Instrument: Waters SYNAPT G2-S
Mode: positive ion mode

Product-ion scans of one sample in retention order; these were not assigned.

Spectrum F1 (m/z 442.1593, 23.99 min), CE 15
strong (>30%): 159.0445
medium (5-30%): 176.9892 135.0078 419.2134 131.0118 239.1005 235.0524 423.3699 113.0033 114.0425 133.0274 212.9247 409.0454 102.0050 162.9854 178.0533 136.0080 157.9659 158.9742 252.2210 140.0662 198.9134 214.9963 116.9981 129.0323 323.2537

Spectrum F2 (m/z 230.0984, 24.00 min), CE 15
strong (>30%): 159.0439 89.0047 97.0749 127.0731 117.0023 135.0098 103.0194 108.9764 188.1098 134.0706 160.0465 80.9804 79.0547 161.0934
medium (5-30%): 144.0238 133.9896 142.0352

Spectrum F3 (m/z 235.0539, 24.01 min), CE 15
strong (>30%): 138.9483
medium (5-30%): 235.0572 159.0445 69.0470 203.0840 174.0730 131.0497 140.9661 212.1250 154.9725 174.9801 161.0384 194.9709 139.9438 222.0683 195.1541 120.9409 148.9658
weak (<5%): 164.9609 118.9617 161.0750 217.0790 156.9607

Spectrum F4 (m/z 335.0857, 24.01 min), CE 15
strong (>30%): 138.9489 261.0538 219.0070 122.9542 200.9987 156.9588 164.9626
medium (5-30%): 162.9829 159.0434 262.0565 202.9764 190.9774 140.9642 78.9847 139.9506 140.9472 188.9999 148.9684 220.0071 202.0023 194.9723 79.0548 172.9699 176.9630 180.9951 164.9800 131.0132 165.9645

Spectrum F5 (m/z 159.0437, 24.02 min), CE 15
strong (>30%): 113.0014 87.0248 116.9990 88.0327 106.0231 130.0522 130.0347 62.9920 53.9029 159.0408 92.9973 89.0033 86.9901 133.0636 90.0362 119.0150 103.0173 117.0182
medium (5-30%): 78.9838 104.0204

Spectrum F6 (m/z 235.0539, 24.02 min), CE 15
strong (>30%): 138.9486 122.9553 200.9987
medium (5-30%): 177.0545 126.9959 162.0268 150.0974 219.0466 130.0617 166.9930 195.9812 235.0526 157.9560 218.1108 178.0927 106.9432 190.9785 200.9572 221.9902

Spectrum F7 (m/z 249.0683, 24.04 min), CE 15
strong (>30%): 209.0933 141.1863 74.8859 169.8032 191.9696 104.9080 121.1055 81.1116 125.9718 106.9101 124.9682 134.1707 171.8929 245.7291 231.8930 56.0090 96.9510 247.2080 168.8421 86.8659 143.8817 204.0422 210.1592 241.7949 138.9490 79.0461 119.0879 243.9944

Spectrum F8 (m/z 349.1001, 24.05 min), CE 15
strong (>30%): 261.0508 219.0072 138.9494 164.9635 122.9543 162.9817 190.9773 138.9433 123.9551
medium (5-30%): 338.7154 156.9578 200.9960 130.9576 176.9971 346.2732 178.9786 221.0177 184.9825 336.1564 140.9631 283.2504 120.0415 165.9597 170.9888 190.9850 104.9425 331.8322 310.1013

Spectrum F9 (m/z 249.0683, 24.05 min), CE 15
strong (>30%): 215.0145 156.9583 223.0920 174.9802 246.2785 159.0479 249.0709 235.1522
medium (5-30%): 178.0257 211.1519 164.9966 82.0657 182.1293 137.0695 156.0205 213.0638 104.0550 122.0957

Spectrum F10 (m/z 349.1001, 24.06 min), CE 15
strong (>30%): 138.9490 219.0083 122.9548 200.9987 190.9768 261.0538 79.0540 162.9863
medium (5-30%): 140.9657 164.9756 170.9836 202.9766 220.0079 189.0004 174.9870 306.1363 243.0432 78.9841 57.0343 188.9958 160.9693 192.9851 180.9998 265.0995 221.0021 156.9557 177.0007 163.9875

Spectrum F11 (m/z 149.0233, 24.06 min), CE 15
strong (>30%): 149.0249 92.9976 88.0749 135.1762

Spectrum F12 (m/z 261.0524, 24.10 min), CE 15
strong (>30%): 88.9548 138.9473 118.8778 255.2648 140.9627 175.0518 250.1223 257.9508 234.1994 253.9646 208.0274 77.0342
medium (5-30%): 232.9875 183.8626 70.0190 88.8694 163.0293 85.0455 106.0766 182.8280 232.0945 246.0126 83.0572 73.9228 133.0856 144.1886 199.1021 227.0761

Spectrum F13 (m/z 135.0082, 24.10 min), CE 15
strong (>30%): 85.4135 133.3768

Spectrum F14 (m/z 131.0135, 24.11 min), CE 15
strong (>30%): 99.7322 79.7395 80.0890 96.2021

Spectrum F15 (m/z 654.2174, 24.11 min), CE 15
strong (>30%): 177.0538 159.0434
medium (5-30%): 213.0683 212.9885 135.0069 412.2927 581.0964 282.1251 474.4424 467.3718 336.0851 589.1622 499.4965 160.0491 132.0173 516.7573 297.2639 383.2949 584.5244 188.0831 209.8469 562.7664 245.1209
weak (<5%): 135.0133 410.0458

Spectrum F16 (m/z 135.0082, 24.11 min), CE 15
strong (>30%): 56.0899 64.8459 55.0411 93.2128
medium (5-30%): 121.0816

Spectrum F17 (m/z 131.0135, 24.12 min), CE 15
strong (>30%): 78.9860 107.0119

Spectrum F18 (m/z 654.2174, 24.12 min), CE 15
strong (>30%): 159.0437
medium (5-30%): 253.2380 177.0549 135.0079 177.0487 116.9977 161.0435 311.2856 178.0475 258.1271 342.9616 135.0121 444.1201 557.2310 161.0379 178.0603 560.7924 293.1622 335.0774 335.0915

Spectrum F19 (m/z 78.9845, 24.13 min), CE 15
strong (>30%): 70.0176 67.6606 56.8387 63.1863 72.1786 71.3724 75.4125 58.0545 50.2703 57.1925 59.9728 73.1800 53.3444 69.0948 53.4722 54.9441 72.0492 58.1755 57.3122 72.6609
medium (5-30%): 73.9628 72.0277 72.9961 53.9606 67.0065 73.9022 54.0739 51.0753

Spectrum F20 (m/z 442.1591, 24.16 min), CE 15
strong (>30%): 345.1424 103.0533 191.0952 199.8027 128.9872 159.0459 296.7048 300.8324 401.3654 111.9678 80.0930 322.1053 230.2352 159.0390 159.1547 116.9969 181.1964 198.8708 314.7791 50.9303 244.0721 339.1361 177.0525 421.1548 431.7626 440.0200 72.9857 97.0905

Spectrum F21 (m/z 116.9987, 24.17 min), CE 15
strong (>30%): 68.3533 116.9993

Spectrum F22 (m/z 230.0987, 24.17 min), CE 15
strong (>30%): 159.0417 101.0027 149.0658 134.0945 127.0204 160.0990 183.0142 140.9618 138.9489 93.0470 131.0482 138.9885 190.1032 161.0393 170.0140 78.9828 201.0605

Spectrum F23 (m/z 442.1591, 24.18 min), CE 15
strong (>30%): 159.0451 294.6927
medium (5-30%): 103.0226 263.0473 312.2821 261.0524 391.0375 256.9541 215.9066 337.0196 135.0070 160.0463 256.7762 406.2771 134.0922 260.9783 399.3993 138.0998 288.1659 395.0521 177.0545 196.8771 235.0556 269.9502 322.1688 391.0484 323.2615 335.0174

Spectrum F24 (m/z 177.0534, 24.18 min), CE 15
strong (>30%): 159.0457 78.9849 135.0101 101.0052 103.0212
medium (5-30%): 131.0097 116.9986 104.9975 132.0198 89.0056 104.9937 129.0360 147.0461 115.0219 133.0303 150.0789 117.9990 111.0267 137.0046 133.0086 82.9949 136.0056 137.1055 143.0293 129.0310 127.0181 165.8380 80.9803

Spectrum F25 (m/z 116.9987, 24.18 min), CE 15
strong (>30%): 84.7691

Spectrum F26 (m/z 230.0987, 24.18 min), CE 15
strong (>30%): 135.0077 140.9624 78.9848 131.0172 129.0346 115.0150 104.9977 147.9572 121.9741
medium (5-30%): 131.0479 187.0050 197.0755 160.0492 188.1457 103.0187 183.0622 138.9863 146.0803 159.0376

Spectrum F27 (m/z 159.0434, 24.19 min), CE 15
strong (>30%): 77.9686 159.0450 81.9272 69.0533 78.9832 103.0190 109.8886 132.8636 141.0344 94.9783 120.9925 115.0211 89.0364 59.0284 111.0241 139.8276
medium (5-30%): 127.0205 63.9899 50.9473 84.0877 147.1149 63.9968 121.9221 141.9846 101.0011 117.9990 113.0042 83.0327

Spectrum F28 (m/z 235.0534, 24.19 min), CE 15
strong (>30%): 138.9488 235.0533
medium (5-30%): 78.9840 141.1676 156.9574 139.9503 148.0856 197.0443 123.9554 165.1218 232.0299 172.9681 152.1146 184.8708 143.0351 223.0237 186.0636 199.9325

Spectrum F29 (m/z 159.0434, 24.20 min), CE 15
strong (>30%): 85.0180 129.0345 101.0045 111.0243 113.0038 71.0490 116.0222 159.0439
medium (5-30%): 106.9937 70.0380 116.0084 116.9999 86.9888

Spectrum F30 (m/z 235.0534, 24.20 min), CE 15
strong (>30%): 94.0374 152.0408 138.0666 96.9926 138.9500 114.9993 120.9397 136.9688 81.0704 194.9721 139.9513 161.0351 108.9557
medium (5-30%): 146.8141 78.9822 100.0759 140.9640 156.9607
